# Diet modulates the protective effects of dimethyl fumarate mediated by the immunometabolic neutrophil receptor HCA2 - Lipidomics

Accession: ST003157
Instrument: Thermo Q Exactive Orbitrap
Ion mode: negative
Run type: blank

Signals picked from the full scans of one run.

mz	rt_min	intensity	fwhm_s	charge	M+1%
652.842	21.56	1.0e4	8	-	-
1379.179	21.58	2.3e4	7	-	-
1206.770	21.58	1.6e4	17	-	-
747.762	21.58	1.4e4	25	-	-
788.817	21.58	1.4e4	54	-	-
333.938	21.58	1.3e4	51	-	-
696.878	21.58	1.2e4	25	-	-
515.132	21.58	1.2e4	17	-	-
837.886	21.58	1.2e4	14	-	-
609.342	21.58	1.1e4	19	-	-
309.174	21.61	2.2e4	193	-	-
430.154	21.61	1.6e4	78	-	-
665.846	21.61	1.4e4	46	-	-
787.083	21.61	1.3e4	31	-	-
579.142	21.61	1.2e4	53	-	-
312.172	21.63	1.9e4	214	-	-
1265.984	21.63	1.9e4	125	-	-
733.833	21.63	1.3e4	22	-	-
1123.777	21.65	1.7e4	19	-	-
1192.758	21.65	1.5e4	16	-	-
699.879	21.65	1.3e4	35	-	-
1069.803	21.65	1.3e4	7	-	-
745.851	21.67	1.9e4	77	-	-
444.891	21.67	1.4e4	15	-	-
552.871	21.67	1.0e4	8	-	-
733.746	21.70	1.9e4	55	-	-
799.555	21.70	1.7e4	9	-	-
665.123	21.70	1.3e4	23	-	-
932.908	21.70	1.2e4	13	-	-
1437.246	21.70	1.1e4	12	-	-
864.920	21.72	1.5e4	9	-	-
1113.014	21.72	1.4e4	7	-	-
1096.776	21.72	1.4e4	19	-	-
827.165	21.72	1.2e4	9	-	-
787.848	21.74	1.7e4	29	-	-
924.792	21.74	1.4e4	41	-	-
685.866	21.74	1.2e4	13	-	-
337.206	21.74	1.2e4	15	-	-
827.048	21.76	2.7e4	100	-	-
500.853	21.76	2.5e4	186	-	-
351.135	21.76	2.5e4	150	-	-
691.699	21.76	1.9e4	72	-	-
650.844	21.76	1.7e4	20	-	-
729.864	21.76	1.6e4	16	-	-
692.876	21.76	1.3e4	8	-	-
414.338	21.76	1.3e4	51	-	-
786.080	21.76	1.0e4	17	-	-
718.832	21.79	2.0e4	71	-	-
1218.786	21.79	1.6e4	13	-	-
701.911	21.79	1.1e4	15	-	-
570.838	21.81	2.4e4	194	-	-
1251.054	21.81	2.0e4	16	-	-
677.400	21.81	1.9e4	26	-	-
856.804	21.81	1.4e4	8	-	-
623.085	21.83	2.0e4	150	-	-
1112.742	21.83	1.6e4	54	-	-
906.825	21.83	1.6e4	39	-	-
720.829	21.83	1.5e4	51	-	-
1073.049	21.83	1.4e4	16	-	-
574.919	21.83	1.2e4	39	-	-
340.203	21.85	2.1e4	158	-	-
1326.735	21.85	1.3e4	8	-	-
1180.728	21.85	1.2e4	13	-	-
900.842	21.85	1.1e4	8	-	-
393.172	21.87	2.8e4	341	-	-
798.551	21.87	2.6e4	17	-	-
498.142	21.87	2.4e4	155	-	-
1404.748	21.87	1.6e4	27	-	-
974.057	21.87	1.3e4	61	-	-
691.073	21.90	1.8e4	132	-	-
1407.213	21.90	1.7e4	28	-	-
937.074	21.90	1.7e4	159	-	-
1046.751	21.90	1.6e4	30	-	-
1001.815	21.90	1.6e4	59	-	-
816.829	21.90	1.3e4	23	-	-
680.854	21.90	1.2e4	13	-	-
1390.208	21.92	2.8e4	40	1	61
1352.149	21.92	2.7e4	87	-	-
1379.181	21.92	2.3e4	15	-	-
789.526	21.92	2.2e4	8	-	-
750.890	21.92	2.0e4	8	-	-
1363.179	21.92	1.9e4	20	-	-
797.851	21.92	1.9e4	70	-	-
1445.269	21.92	1.9e4	14	-	-
1381.180	21.92	1.7e4	17	-	-
1106.798	21.92	1.7e4	12	-	-
778.494	21.92	1.6e4	27	-	-
762.778	21.92	1.6e4	30	-	-
717.845	21.92	1.5e4	16	-	-
1194.998	21.92	1.5e4	26	-	-
1269.778	21.92	1.5e4	18	-	-
511.885	21.92	1.4e4	83	-	-
583.119	21.92	1.1e4	34	-	-
1323.116	21.94	2.4e4	95	-	-
705.714	21.94	2.3e4	77	-	-
1307.118	21.94	2.2e4	28	-	-
1279.086	21.94	1.7e4	85	-	-
1502.337	21.94	1.6e4	7	-	-
694.400	21.94	1.5e4	16	-	-
1174.784	21.94	1.4e4	18	-	-
869.808	21.94	1.4e4	34	-	-
743.492	21.94	1.4e4	12	-	-
883.102	21.94	1.4e4	34	-	-
1419.240	21.94	1.3e4	15	-	-
1003.786	21.96	2.5e4	153	-	-
397.227	21.96	1.8e4	119	-	-
821.843	21.96	1.6e4	13	-	-
1034.806	21.99	1.5e4	13	-	-
1054.868	21.99	1.2e4	43	-	-
1037.828	22.01	1.8e4	15	-	-
1110.788	22.01	1.7e4	7	-	-
801.862	22.03	1.3e4	12	-	-
829.845	22.03	1.3e4	16	-	-
766.920	22.03	1.1e4	11	-	-
824.821	22.05	2.5e4	47	-	-
922.796	22.05	1.9e4	59	-	-
733.110	22.05	1.6e4	46	-	-
748.840	22.05	1.5e4	21	-	-
787.083	22.05	1.3e4	23	-	-
966.816	22.07	2.6e4	47	-	-
759.061	22.07	2.5e4	175	-	-
1071.775	22.07	2.1e4	78	-	-
855.836	22.07	1.6e4	7	-	-
1127.017	22.07	1.5e4	23	-	-
834.909	22.07	1.3e4	15	-	-
902.898	22.07	1.2e4	12	-	-
973.320	22.07	1.2e4	7	-	-
1418.240	22.10	2.4e4	71	-	-
704.898	22.10	1.6e4	24	-	-
740.850	22.10	1.5e4	34	-	-
401.926	22.10	1.2e4	12	-	-
924.792	22.10	1.0e4	12	-	-
1166.793	22.12	2.3e4	16	-	-
1231.791	22.12	1.9e4	40	-	-
555.098	22.12	1.8e4	105	-	-
808.840	22.12	1.7e4	72	-	-
1139.762	22.12	1.6e4	24	-	-
932.907	22.12	1.6e4	19	-	-
494.911	22.12	1.5e4	10	-	-
1015.815	22.12	1.5e4	17	-	-
909.051	22.12	1.4e4	15	-	-
838.838	22.12	1.2e4	14	-	-
900.839	22.12	1.2e4	11	-	-
856.803	22.14	1.7e4	9	-	-
1191.767	22.14	1.5e4	16	-	-
483.929	22.14	1.4e4	15	-	-
688.845	22.14	1.4e4	15	-	-
1306.115	22.16	2.8e4	73	1	58
1365.977	22.16	2.1e4	73	-	-
1079.828	22.19	2.4e4	45	-	-
991.809	22.19	2.1e4	20	-	-
869.086	22.19	1.9e4	119	-	-
597.135	22.19	1.8e4	48	-	-
789.844	22.19	1.5e4	18	-	-
991.047	22.19	1.3e4	43	-	-
1417.238	22.21	2.7e4	73	-	-
826.583	22.21	2.3e4	40	-	-
1039.819	22.21	2.1e4	14	-	-
971.832	22.21	2.1e4	32	-	-
1031.012	22.21	1.8e4	67	-	-
658.394	22.21	1.8e4	43	-	-
801.098	22.21	1.7e4	44	-	-
1408.213	22.23	2.8e4	39	-	-
1362.179	22.23	2.7e4	75	-	-
1351.148	22.23	2.6e4	50	-	-
906.825	22.23	2.3e4	53	-	-
1212.994	22.23	2.1e4	24	-	-
1353.147	22.23	2.0e4	57	-	-
1251.057	22.23	2.0e4	11	-	-
1394.721	22.23	1.9e4	39	-	-
770.520	22.23	1.7e4	15	-	-
1784.646	22.23	1.7e4	12	-	-
854.614	22.23	1.7e4	12	-	-
808.880	22.23	1.6e4	18	-	-
715.460	22.23	1.4e4	12	-	-
1465.968	22.23	1.3e4	9	-	-
786.819	22.28	2.1e4	88	-	-
949.816	22.28	2.1e4	96	-	-
1445.266	22.28	1.8e4	15	1	115
1123.042	22.28	1.2e4	15	-	-
1389.206	22.30	2.7e4	58	-	-
1436.242	22.30	2.4e4	23	-	-
1123.776	22.30	2.3e4	34	-	-
1285.763	22.30	2.1e4	36	1	65
1404.745	22.30	2.1e4	18	-	-
1184.962	22.30	1.9e4	11	-	-
687.429	22.30	1.6e4	16	-	-
487.110	22.30	1.4e4	7	-	-
974.813	22.32	2.1e4	39	-	-
1107.808	22.32	1.8e4	9	-	-
728.944	22.32	1.6e4	12	-	-
1134.793	22.32	1.6e4	7	-	-
1127.015	22.32	1.4e4	12	-	-
733.746	22.32	1.3e4	15	-	-
1155.929	22.34	2.1e4	17	-	-
1175.792	22.34	1.7e4	9	-	-
1055.056	22.34	1.7e4	67	-	-
974.056	22.34	1.5e4	11	-	-
973.320	22.34	1.4e4	12	-	-
774.370	22.34	1.4e4	17	-	-
